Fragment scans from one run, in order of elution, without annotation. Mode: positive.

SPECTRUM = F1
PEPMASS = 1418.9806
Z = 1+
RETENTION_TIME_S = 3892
m/z|Relative
549.583|1721
717.695|1907
765.895|1771
781.654|1969
818.530|1726
825.640|2013
828.595|2793
843.393|3618
844.148|3811
844.751|3696
846.414|2966
852.596|3261
853.441|2851
869.479|6020
871.563|9999
872.589|4931
982.817|3344
1056.607|2033
1163.495|2268
1172.423|1556
1212.632|2844
1263.409|3755
1287.928|1835
1352.675|1649
1388.499|2829
1400.493|1855
1401.348|2966
1402.068|6288

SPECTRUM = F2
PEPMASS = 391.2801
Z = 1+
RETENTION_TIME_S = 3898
m/z|Relative
111.088|241
133.048|367
158.037|186
159.045|171
169.023|359
176.095|380
199.199|381
223.209|250
249.115|664
252.194|291
285.347|532
294.284|9999
305.228|671
306.378|211
373.383|1778

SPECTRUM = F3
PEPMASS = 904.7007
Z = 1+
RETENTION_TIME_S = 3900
m/z|Relative
184.033|9999
185.079|1380
466.512|933
492.506|3228
493.339|1254
494.080|921
581.803|999
589.340|835
590.484|1572
592.613|2840
594.510|1108
615.350|1074
617.869|2648
618.688|815
620.858|3006
642.414|1532
643.816|785
648.553|863
708.518|788
721.692|842
763.633|997
814.281|843
844.733|4001
845.586|6810
846.668|822
862.776|817
886.113|885
886.835|1627

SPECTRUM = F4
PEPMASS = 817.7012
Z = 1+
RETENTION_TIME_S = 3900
m/z|Relative
98.983|147
104.106|153
124.998|665
184.071|9999
185.075|2370
186.075|1072

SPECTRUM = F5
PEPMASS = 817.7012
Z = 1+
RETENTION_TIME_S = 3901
m/z|Relative
183.990|9999
185.017|2193
186.060|1113
187.018|164
462.514|161
464.308|358
492.466|434
520.523|276
563.598|262
619.802|161
634.768|459
658.953|233
661.566|152
665.893|202
672.619|164
673.797|241
674.485|235
678.745|437
693.779|241
694.642|262
695.760|612
721.621|356
759.606|356
760.590|1902
785.608|150
801.725|3188
802.753|186
810.716|150

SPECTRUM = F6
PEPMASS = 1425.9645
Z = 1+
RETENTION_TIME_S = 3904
m/z|Relative
575.634|1629
576.645|1706
577.608|2839
604.594|2270
704.965|1498
707.481|1501
822.441|1813
823.585|5922
824.530|4997
825.618|1907
839.535|2171
845.850|1092
848.524|2057
849.708|2710
850.556|6523
851.572|9999
852.639|1545
875.499|1384
876.723|4126
877.594|5620
878.573|2624
879.768|2293
1044.199|1177
1139.945|1704
1374.617|1402
1390.522|1731
1407.196|3337
1408.380|1396

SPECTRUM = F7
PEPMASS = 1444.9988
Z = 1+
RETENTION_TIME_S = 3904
m/z|Relative
575.553|812
576.926|895
723.395|1152
742.603|854
825.477|799
826.651|2688
843.502|3222
844.469|1854
845.283|982
846.640|1473
851.549|1711
852.528|4917
853.589|3012
854.571|3166
869.462|4953
870.564|3098
871.715|9999
872.554|4411
879.556|1428
880.566|1490
897.565|4235
898.635|4460
932.704|854
1021.923|909
1189.506|901
1190.783|1174
1427.111|2800
1436.232|1687

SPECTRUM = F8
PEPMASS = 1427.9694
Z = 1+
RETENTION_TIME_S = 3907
m/z|Relative
679.573|2964
683.686|4485
720.285|4000
767.816|3113
783.785|2961
824.747|3326
839.875|4244
847.689|3599
850.603|9999
851.431|3539
852.074|6262
1019.122|3275
1071.820|3473
1128.134|5835
1144.546|4362
1147.645|2938
1184.156|3357
1267.393|2576
1316.645|3704
1337.209|5912
1370.158|6817
1372.807|3593
1384.220|5835
1389.028|4156
1390.425|5231
1409.995|8909
1411.521|4359
1418.544|5131

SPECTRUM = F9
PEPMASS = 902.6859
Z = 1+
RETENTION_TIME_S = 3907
m/z|Relative
183.989|3916
309.024|125
464.419|626
492.569|330
520.499|963
521.409|216
546.612|151
575.496|182
593.717|241
604.263|137
620.473|128
718.934|312
719.796|481
761.726|503
841.651|345
842.660|4794
843.639|9999
844.764|400
845.609|124
858.796|126
859.662|439
869.692|105
884.196|463
885.031|454
885.909|128

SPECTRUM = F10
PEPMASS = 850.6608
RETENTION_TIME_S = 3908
m/z|Relative
97.100|172
104.106|101
111.116|120
120.965|304
124.998|158
146.980|1608
164.006|1129
184.071|9999
645.610|2225
667.592|1557
687.620|595
709.602|1250
791.583|7236
807.578|533
850.657|2398

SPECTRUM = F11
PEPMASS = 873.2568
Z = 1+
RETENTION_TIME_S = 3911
m/z|Relative
183.998|9125
185.033|1544
186.052|928
464.320|1091
490.412|635
492.509|2256
493.443|444
504.274|414
565.713|729
574.603|1034
580.846|384
592.490|858
594.251|796
599.680|503
616.743|481
633.439|442
687.858|1317
689.544|641
732.179|876
785.736|397
812.579|685
813.611|9999
814.635|3357
829.683|1472
830.652|517
843.143|414
854.764|1916
855.896|564

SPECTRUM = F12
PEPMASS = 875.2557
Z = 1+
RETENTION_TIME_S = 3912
m/z|Relative
184.039|846
464.312|152
467.488|124
489.555|130
492.522|270
493.361|180
521.583|138
601.585|450
651.439|131
671.747|152
689.545|167
691.587|191
692.545|102
733.705|1784
734.700|878
751.707|121
801.868|134
814.497|121
815.630|9999
816.619|4799
817.396|206
818.161|116
825.050|103
831.710|2600
832.651|1207
833.290|102
856.924|547
857.716|144

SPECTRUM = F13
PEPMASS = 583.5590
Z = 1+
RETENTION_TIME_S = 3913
m/z|Relative
283.196|1568
299.216|2736
313.368|3936
314.123|8031
322.745|1662
347.033|7836
369.144|1963
469.430|1287
484.443|4103
528.399|6592
541.465|5462
565.567|9999

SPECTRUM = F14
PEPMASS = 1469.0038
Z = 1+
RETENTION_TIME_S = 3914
m/z|Relative
601.695|2438
670.023|1929
693.283|1950
695.517|2534
720.591|9999
748.756|1473
768.803|2722
851.732|1349
853.381|6454
865.443|1606
866.700|5444
869.532|7079
893.622|4631
894.272|2095
895.471|3527
897.588|4975
902.749|2605
908.616|1379
929.563|1493
958.039|1999
1134.888|2264
1170.882|1953
1238.109|4067
1242.318|1393
1433.964|2049
1450.126|1910
1451.468|4126
1453.644|2617

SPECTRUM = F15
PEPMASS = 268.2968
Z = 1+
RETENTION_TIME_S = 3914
m/z|Relative
85.107|360
97.119|3645
106.093|467
123.099|1086
125.109|424
128.094|1099
137.148|893
151.969|2204
155.037|1140
170.096|586
189.084|903
190.193|791
195.084|268
199.102|1083
205.184|1826
208.141|4545
211.053|1063
212.107|1186
212.943|577
215.204|1258
222.224|2968
223.094|1323
226.062|728
227.122|998
232.296|1886
233.183|700
250.194|7118
251.127|9999

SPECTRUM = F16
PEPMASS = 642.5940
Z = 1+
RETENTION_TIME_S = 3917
m/z|Relative
171.031|386
183.206|402
255.273|431
264.219|6581
265.238|494
274.269|814
292.309|1504
294.220|650
297.362|1324
309.226|547
313.268|3122
316.328|565
341.313|8061
369.312|3379
373.192|301
486.698|380
537.728|358
544.837|425
550.674|551
568.510|306
570.218|364
583.430|450
584.435|372
585.615|313
586.687|1010
607.525|9999
624.812|2690
625.613|3579

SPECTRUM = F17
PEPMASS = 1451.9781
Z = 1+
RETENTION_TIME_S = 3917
m/z|Relative
574.597|1247
575.512|2863
576.544|3442
577.556|1019
600.570|1014
601.594|3557
602.619|3901
603.581|4038
604.682|2381
822.641|781
826.896|1255
848.540|1752
849.611|7284
850.536|4953
851.478|3315
852.549|4462
859.489|637
873.617|1014
874.738|1340
875.536|3625
876.496|8500
877.485|9999
878.630|4777
879.389|1517
1069.879|813
1098.195|760
1302.360|689
1434.198|878

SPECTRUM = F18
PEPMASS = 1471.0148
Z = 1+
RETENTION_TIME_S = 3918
m/z|Relative
573.492|2073
575.484|1119
576.462|898
599.516|2038
601.718|2802
619.380|844
750.495|1420
798.511|881
851.483|7382
852.533|3884
853.592|3193
854.564|1608
869.455|9999
870.486|4194
871.479|3471
872.465|6254
877.421|3393
878.516|4458
879.545|6821
880.552|3606
895.596|5790
896.434|3213
897.541|8329
898.603|7372
1190.812|1666
1325.733|1665
1360.583|889
1453.240|4050

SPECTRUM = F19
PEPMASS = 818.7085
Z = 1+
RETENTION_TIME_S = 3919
m/z|Relative
184.008|9999
185.130|2143
186.122|459
186.947|115
378.336|214
469.829|210
548.841|363
561.481|173
590.665|330
592.672|200
610.517|349
672.887|469
677.837|797
678.463|279
695.563|153
736.638|258
758.772|127
759.488|816
775.598|411
792.945|240
800.834|2685
801.511|381

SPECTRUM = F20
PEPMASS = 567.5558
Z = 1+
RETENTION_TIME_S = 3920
m/z|Relative
123.076|917
127.093|1786
128.087|2384
141.170|2005
155.136|1329
156.179|1440
166.206|280
170.191|1447
171.221|651
180.028|361
181.186|261
197.133|2725
198.232|1653
213.014|614
221.271|968
239.181|513
254.301|2249
291.345|731
297.349|1508
298.313|4274
309.367|5087
310.334|9999
311.342|4290
455.413|725
531.480|475
547.285|861
549.682|1818
558.293|437

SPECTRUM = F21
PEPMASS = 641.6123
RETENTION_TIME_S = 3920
m/z|Relative
136.934|1604
185.030|911
205.173|2081
207.017|695
309.324|5602
315.198|5671
371.440|5942
381.031|5881
580.536|2425
614.158|4306
623.817|9999
628.131|1075

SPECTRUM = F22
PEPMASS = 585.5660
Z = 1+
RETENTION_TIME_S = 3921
m/z|Relative
115.964|5265
150.161|2288
159.091|3165
167.073|2991
169.212|2290
261.161|3611
275.299|1801
299.342|1174
313.260|1503
337.253|2317
403.476|1274
431.851|7684
458.180|1137
473.519|3403
493.296|1318
497.543|933
513.663|7042
515.571|1882
526.700|1649
527.384|5301
530.611|2251
544.038|1923
557.568|3473
565.727|3449
567.723|9999
570.620|3820

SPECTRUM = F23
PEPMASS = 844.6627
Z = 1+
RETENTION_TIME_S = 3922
m/z|Relative
184.051|9999
295.323|627
376.333|353
395.086|404
454.683|301
474.739|788
486.001|670
505.217|282
548.585|1416
549.317|382
566.702|333
575.613|356
580.428|330
588.620|2724
589.532|1016
591.539|1007
593.039|614
659.766|580
706.768|779
720.769|520
763.776|404
782.597|250
785.739|530
801.603|257
816.274|3046
823.863|250
826.579|6410
841.431|300

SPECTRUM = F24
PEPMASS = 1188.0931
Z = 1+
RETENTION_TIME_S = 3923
m/z|Relative
455.412|2487
464.434|4292
512.601|6277
518.372|6514
597.590|4363
627.803|3233
719.659|3178
773.138|4524
802.338|3044
826.094|4524
831.732|3832
849.355|2705
851.726|3775
855.572|2480
878.313|4287
884.848|6535
894.478|2548
954.208|6298
1128.005|5604
1129.655|5735
1131.839|3814
1144.584|2585
1146.168|3951
1152.314|8695
1153.162|5168
1159.042|3535
1169.683|9999
1170.408|8369

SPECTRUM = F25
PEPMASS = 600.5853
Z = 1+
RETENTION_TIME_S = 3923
m/z|Relative
137.156|1455
143.096|1715
145.117|906
149.131|2697
165.136|1549
177.155|1865
191.197|964
214.099|1045
222.209|945
245.303|3884
264.193|3432
265.270|7260
301.211|1168
319.298|4548
347.126|1014
433.275|1114
467.374|1434
485.586|1716
512.578|917
526.638|2099
527.651|3237
545.654|1177
564.830|862
581.319|1410
582.859|1760
583.768|1150
598.530|1233
600.587|9999

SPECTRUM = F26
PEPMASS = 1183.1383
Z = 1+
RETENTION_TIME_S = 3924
m/z|Relative
264.153|924
418.404|1372
482.340|508
498.343|483
504.297|700
578.473|875
584.490|589
674.679|2165
718.804|847
745.643|495
778.798|953
815.319|669
885.487|870
926.332|827
931.550|725
953.013|1011
1002.586|951
1025.734|650
1054.146|1557
1076.252|1939
1084.164|2458
1095.386|1529
1112.382|681
1118.772|1013
1138.478|1274
1139.845|1001
1164.969|9999
1165.868|2080

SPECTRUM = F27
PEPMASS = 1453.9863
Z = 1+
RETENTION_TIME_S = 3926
m/z|Relative
561.739|1656
589.881|1433
599.699|1656
601.707|3308
603.733|1881
605.598|2622
706.795|1515
752.539|1448
836.502|2323
851.547|3459
853.635|1549
854.902|1463
864.631|2295
876.591|3359
878.603|1723
879.480|1610
892.768|3049
905.579|1996
915.541|1379
1131.040|1756
1192.130|2176
1333.995|2035
1347.279|1411
1392.054|2008
1396.306|1366
1397.230|1449
1408.488|1763
1435.669|9999

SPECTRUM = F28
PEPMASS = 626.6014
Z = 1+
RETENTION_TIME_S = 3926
m/z|Relative
175.136|627
259.306|397
263.220|444
287.307|609
300.250|394
339.277|2096
340.307|1177
342.076|648
345.321|496
367.309|677
369.351|1117
370.378|2805
396.459|562
473.121|431
476.868|600
505.769|407
514.628|392
536.426|455
551.585|568
568.535|669
569.366|474
580.569|543
594.673|412
599.639|395
608.476|5859
609.437|710
619.149|516
626.597|9999

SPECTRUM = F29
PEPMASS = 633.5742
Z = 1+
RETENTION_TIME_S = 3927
m/z|Relative
135.032|236
149.173|158
151.128|195
165.195|187
179.189|175
239.261|163
247.311|469
264.233|4255
265.200|4835
267.304|557
275.335|426
282.277|417
283.228|489
293.269|2195
295.254|558
303.311|231
313.297|167
321.292|1158
341.346|203
349.292|1058
369.415|854
377.387|374
541.531|403
559.596|1057
603.714|1333
614.984|902
615.686|9999
616.703|168

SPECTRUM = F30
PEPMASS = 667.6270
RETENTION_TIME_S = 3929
m/z|Relative
283.301|538
294.344|216
299.178|388
300.182|292
311.268|9999
312.265|6889
313.050|471
350.342|241
381.281|227
383.460|252
387.335|248
397.419|381
401.242|223
415.438|393
439.491|463
443.460|493
495.002|269
530.554|217
607.743|221
609.574|366
611.512|400
623.496|496
632.403|472
635.640|213
636.489|212
647.547|207
649.759|4411
650.745|1119

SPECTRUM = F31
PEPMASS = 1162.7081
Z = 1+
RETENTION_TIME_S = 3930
m/z|Relative
323.312|3150
388.274|3806
415.347|2895
429.066|2512
441.313|3838
476.970|2196
496.306|4431
522.502|3125
573.372|4124
614.490|2264
714.299|5589
814.850|2135
866.513|3322
898.678|2080
921.668|3713
937.161|2257
950.922|2246
1073.686|3974
1074.904|2200
1091.110|2369
1102.411|2444
1103.182|2909
1103.874|4685
1117.011|2185
1126.924|3533
1130.562|4871
1144.782|9999
1145.885|3011

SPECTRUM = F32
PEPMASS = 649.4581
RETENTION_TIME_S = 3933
m/z|Relative
330.290|199
347.258|365
348.196|766
349.197|362
385.235|491
386.247|897
387.236|762
404.285|160
441.332|2808
442.351|9999
443.319|8766
444.158|182
481.424|186
536.362|218
537.462|374
592.438|1615
593.445|5275

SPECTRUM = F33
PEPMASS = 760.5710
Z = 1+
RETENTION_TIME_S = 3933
m/z|Relative
166.007|117
183.991|9999
273.092|206
324.018|107
380.987|211
386.125|217
437.174|287
447.542|313
496.444|262
503.456|245
546.200|384
549.283|236
565.462|404
592.674|251
621.633|188
637.653|236
718.224|360
719.097|558
730.792|167
741.234|276
741.896|161
742.780|520
746.250|198

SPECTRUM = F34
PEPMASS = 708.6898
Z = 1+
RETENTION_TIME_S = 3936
m/z|Relative
184.011|1578
297.242|1670
411.249|4944
437.404|1445
439.365|3306
445.300|1769
465.329|1661
467.569|1812
547.420|3732
563.580|4144
565.717|3676
566.736|3057
581.447|3236
582.405|8009
585.607|2493
603.429|2351
611.668|1710
649.428|1715
650.871|2074
653.503|2313
663.548|2014
665.477|1774
666.741|2116
690.610|7241
691.633|9999
692.733|7604
693.528|2124
700.100|2254

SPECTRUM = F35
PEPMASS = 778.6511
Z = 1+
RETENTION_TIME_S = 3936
m/z|Relative
183.962|9999
184.967|2802
185.986|1204
387.332|259
390.348|213
392.346|328
592.646|111
593.578|224
595.583|131
637.614|173
654.667|3640
710.583|111
735.562|431
760.532|486

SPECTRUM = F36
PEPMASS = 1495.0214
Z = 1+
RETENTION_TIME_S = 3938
m/z|Relative
602.575|3737
692.724|4997
717.859|1976
718.712|2323
720.604|3669
734.815|3542
746.709|5009
747.791|2866
748.713|5751
749.462|2815
761.698|2267
774.772|4873
776.817|1944
819.713|2154
879.599|2281
891.637|1966
893.611|2021
895.674|4731
921.886|1979
959.783|2423
985.752|2027
1239.894|1865
1266.668|2137
1435.127|2759
1476.401|4782
1477.380|8852
1478.181|3737
1495.002|9999

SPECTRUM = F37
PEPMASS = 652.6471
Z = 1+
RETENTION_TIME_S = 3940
m/z|Relative
134.058|478
214.165|524
223.181|494
225.264|446
252.152|484
265.268|591
266.282|1505
284.292|4550
302.301|837
321.900|550
368.385|1443
434.767|494
442.774|482
469.500|600
616.626|916
634.640|9999

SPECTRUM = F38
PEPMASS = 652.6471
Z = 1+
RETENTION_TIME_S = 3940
m/z|Relative
253.072|154
260.188|253
284.248|211
297.234|810
311.302|534
341.256|161
342.680|140
440.243|184
443.411|365
444.459|640
445.335|302
446.333|304
503.158|243
506.607|171
533.537|169
545.418|167
552.614|292
566.932|154
568.626|142
586.664|239
592.696|266
595.693|158
596.565|253
606.294|142
616.941|172
634.693|9999
635.483|1285
650.668|266

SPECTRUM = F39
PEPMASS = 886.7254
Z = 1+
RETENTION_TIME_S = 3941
m/z|Relative
184.043|3364
285.193|1276
338.325|1426
512.467|1423
518.089|1322
574.621|1688
598.304|1267
606.500|1676
608.804|2202
609.784|3426
629.724|1673
630.419|1281
634.540|1594
662.789|2712
664.050|2253
743.800|2941
744.730|1738
824.722|3078
827.144|1932
828.008|4042
829.187|2271
842.747|2005
857.457|2816
864.293|1962
868.376|9999
869.835|1656
873.329|2068
877.401|7203

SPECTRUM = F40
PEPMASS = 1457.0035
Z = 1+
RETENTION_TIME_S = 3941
m/z|Relative
497.345|1829
575.760|2677
599.759|5655
612.216|1890
650.569|2890
749.654|4298
760.752|1962
781.701|2707
809.741|8341
817.851|5724
841.366|2045
854.602|1939
857.784|2946
874.836|5484
962.780|3745
1060.095|2253
1088.819|2346
1134.023|2632
1179.900|3150
1261.072|1866
1319.719|2806
1397.317|2427
1407.088|6973
1413.109|4924
1415.759|2961
1420.246|3429
1438.386|9999
1450.331|2108

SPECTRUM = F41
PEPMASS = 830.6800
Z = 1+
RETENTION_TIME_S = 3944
m/z|Relative
184.005|9999
185.008|2607
186.073|762
573.423|108
574.557|112
689.742|2236
787.770|107
812.789|563

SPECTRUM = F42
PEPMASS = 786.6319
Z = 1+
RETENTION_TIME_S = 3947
m/z|Relative
184.011|5742
294.205|132
339.328|1014
364.297|1058
390.197|147
392.292|9999
395.426|4306
406.242|123
420.346|435
423.417|406
448.431|2986
474.367|578
480.432|164
503.464|122
522.494|119
623.947|157
645.629|172
658.132|181
712.816|201
727.710|214
768.660|3501
777.459|109

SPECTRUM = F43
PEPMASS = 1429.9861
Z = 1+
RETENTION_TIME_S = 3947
m/z|Relative
388.104|2419
576.627|9999
605.831|3598
662.490|2029
767.543|1809
783.662|2001
784.967|2710
811.587|3257
847.589|2080
849.710|4987
852.582|3232
898.886|2257
971.913|2275
995.845|2575
1061.746|3510
1157.141|4028
1198.914|4133
1211.910|2178
1268.146|1882
1341.273|2954
1348.296|5234
1369.055|5746
1371.416|4992
1372.096|3288
1400.328|5087
1411.470|2364
1412.181|4189
1416.022|3818

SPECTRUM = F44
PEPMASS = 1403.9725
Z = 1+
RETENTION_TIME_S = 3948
m/z|Relative
547.697|1659
576.445|2759
671.693|965
691.383|1457
698.877|1266
753.302|2156
754.515|3933
755.344|1753
756.547|1889
757.587|3078
795.771|1178
812.879|1119
915.047|1026
1081.165|1039
1133.727|1467
1259.977|1916
1275.874|997
1278.262|2496
1289.318|1407
1324.457|2793
1343.063|1532
1360.496|1067
1368.995|2030
1371.162|1716
1374.249|1964
1384.933|2458
1385.964|9999
1386.998|1011

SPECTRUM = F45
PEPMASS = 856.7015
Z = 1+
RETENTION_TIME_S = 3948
m/z|Relative
184.009|9999
184.981|2326
186.028|744
502.376|132
546.491|126
573.494|143
574.494|370
575.406|494
593.566|193
600.789|447
647.641|135
659.588|134
673.673|136
714.710|128
715.761|7978
716.632|190
759.442|114
769.645|158
796.812|136
797.692|742
798.826|149
808.761|413
811.321|256
813.715|346
826.658|1015
838.011|409
838.859|1495
847.306|308

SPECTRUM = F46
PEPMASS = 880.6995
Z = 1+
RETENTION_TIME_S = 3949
m/z|Relative
184.043|9999
185.054|4067
266.011|1325
333.261|1120
550.656|1666
598.474|2767
604.710|1871
613.771|1218
623.768|1889
624.544|1423
625.751|1871
675.641|1577
697.694|2230
715.620|1665
739.757|4635
757.755|1973
776.467|1626
783.821|1334
793.837|2221
821.796|5419
837.717|1936
845.286|1247
848.842|1957
850.636|1467
852.481|1335
862.039|2675
862.832|8479
871.304|1471

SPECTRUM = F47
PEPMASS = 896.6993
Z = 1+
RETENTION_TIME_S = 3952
m/z|Relative
184.053|9999
197.040|1502
279.018|2182
488.222|3995
489.224|5219
569.485|1796
572.186|2928
574.335|3663
588.495|1498
591.640|3075
598.796|1509
614.501|2520
615.223|2953
633.263|2437
639.523|1582
643.141|9045
661.173|2737
662.639|5936
714.707|4144
773.653|3205
785.195|2902
836.685|1384
837.621|2598
852.740|2263
875.323|4096
878.000|7137
878.984|4380
881.121|5402

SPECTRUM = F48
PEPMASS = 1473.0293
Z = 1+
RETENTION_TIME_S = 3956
m/z|Relative
575.682|1017
576.695|1192
599.476|909
601.637|1816
602.675|652
604.793|543
744.497|718
851.579|1088
853.506|8158
854.533|2333
869.557|2027
870.593|2269
871.523|9999
872.455|4011
873.529|1383
874.630|1175
875.566|1244
879.499|6420
880.537|3347
881.487|1532
897.537|9906
898.506|5927
899.641|3239
1189.937|720
1218.938|529
1412.196|488
1455.017|572
1456.214|472

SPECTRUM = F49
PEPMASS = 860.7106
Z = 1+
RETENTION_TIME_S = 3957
m/z|Relative
184.131|6700
221.188|1546
222.138|4489
338.931|1631
343.929|1758
376.332|4444
387.443|1908
454.171|4904
482.355|4570
487.590|5283
530.606|1668
596.217|1988
609.399|1762
610.435|2167
676.135|2190
702.822|1832
704.595|2193
715.822|1654
724.504|2268
730.583|2347
749.498|5721
784.354|3451
786.473|5513
804.436|4458
817.824|9999
818.683|3981
842.734|6565
843.926|4646

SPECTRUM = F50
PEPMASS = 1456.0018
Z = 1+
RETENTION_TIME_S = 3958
m/z|Relative
577.453|6279
578.508|2914
601.592|3019
602.727|5482
604.559|1784
672.807|4143
759.776|2795
808.755|2584
849.331|3125
851.709|7541
852.776|2592
853.873|2538
863.629|2250
866.563|1841
876.664|5257
877.643|2651
878.578|9999
879.661|3095
935.952|1911
978.150|2980
1158.243|2514
1172.842|3417
1280.511|2341
1300.181|2522
1310.656|4147
1380.396|2144
1405.034|4416
1438.061|7976

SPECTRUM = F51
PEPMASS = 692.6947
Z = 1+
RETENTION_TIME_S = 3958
m/z|Relative
183.999|9999
309.374|348
317.299|230
347.112|1263
348.139|1075
365.188|155
403.354|931
404.322|1532
422.681|316
435.534|227
459.461|587
460.459|938
482.404|165
486.305|201
505.561|184
524.804|158
551.463|304
565.464|156
566.484|241
632.463|206
634.699|840
646.612|155
648.479|174
649.717|159
656.834|194
657.670|313
674.668|2499
675.602|1598

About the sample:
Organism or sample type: Homo sapiens
MS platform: LTQ Orbitrap Velos
Preparation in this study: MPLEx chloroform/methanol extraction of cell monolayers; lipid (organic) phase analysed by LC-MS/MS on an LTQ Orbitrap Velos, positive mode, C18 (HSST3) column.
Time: 24 h
Strain: Calu-3
Treatment: pandemic H1N1 influenza virus (Cal04)
Extract: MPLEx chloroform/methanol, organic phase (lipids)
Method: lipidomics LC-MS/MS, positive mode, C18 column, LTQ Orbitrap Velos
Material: cultured lung cells, lipid extract
Title: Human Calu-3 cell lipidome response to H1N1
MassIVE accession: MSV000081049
